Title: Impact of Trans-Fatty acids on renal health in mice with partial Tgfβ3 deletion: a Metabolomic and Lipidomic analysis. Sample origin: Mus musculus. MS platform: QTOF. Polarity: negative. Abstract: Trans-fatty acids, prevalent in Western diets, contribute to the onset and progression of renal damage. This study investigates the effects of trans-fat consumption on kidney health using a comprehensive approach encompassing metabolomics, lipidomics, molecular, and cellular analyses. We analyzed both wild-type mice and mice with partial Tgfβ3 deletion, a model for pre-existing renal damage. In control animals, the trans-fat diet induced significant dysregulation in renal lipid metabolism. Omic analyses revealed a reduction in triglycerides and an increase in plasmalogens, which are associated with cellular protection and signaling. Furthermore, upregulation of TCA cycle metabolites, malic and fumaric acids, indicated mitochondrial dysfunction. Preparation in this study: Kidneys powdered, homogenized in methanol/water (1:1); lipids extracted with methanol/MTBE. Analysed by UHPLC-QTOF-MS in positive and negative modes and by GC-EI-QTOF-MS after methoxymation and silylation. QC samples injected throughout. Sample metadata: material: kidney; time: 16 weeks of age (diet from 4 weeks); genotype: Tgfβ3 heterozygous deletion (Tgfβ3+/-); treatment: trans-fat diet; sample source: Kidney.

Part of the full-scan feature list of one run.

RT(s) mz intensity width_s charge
1676 97.946 1.1e3 11 -
1677 178.993 8.8e2 15 -
1679 344.979 1.2e3 142 -
1679 185.925 9.5e2 14 -
1680 188.946 1.7e3 37 -
1680 236.928 9.9e2 25 -
1680 1022.931 8.6e2 41 -
1681 180.914 1.8e3 31 -
1681 134.988 1.3e3 284 -
1681 225.915 9.5e2 11 -
1682 222.950 1.3e3 191 -
1682 612.958 9.1e2 30 -
1683 1047.936 1.4e3 667 -
1683 152.979 1.1e3 34 -
1683 488.965 9.9e2 16 -
1684 90.905 2.2e3 567 -
1684 61.989 1.7e3 194 -
1684 260.914 9.8e2 13 -
1684 458.863 9.5e2 110 -
1684 225.897 9.4e2 77 -
1684 119.932 9.2e2 32 -
1685 305.862 9.8e2 10 -
1686 268.897 1.3e3 484 -
1686 472.837 1.0e3 53 -
1687 129.939 1.5e3 5 -
1687 255.941 9.4e2 17 -
1687 449.970 8.8e2 78 -
1688 95.953 9.9e2 19 -
1689 207.919 1.1e3 21 -
1689 136.894 9.0e2 13 -
1690 439.888 1.2e3 523 -
1690 874.947 8.6e2 8 -
1692 218.869 2.7e3 699 -
1692 178.993 9.2e2 12 -
1692 134.962 8.7e2 21 -
1693 180.903 2.3e3 26 -
1695 533.020 1.1e3 77 -
1695 276.900 9.1e2 11 -
1695 268.982 8.9e2 51 -
1696 738.946 2.3e3 444 -
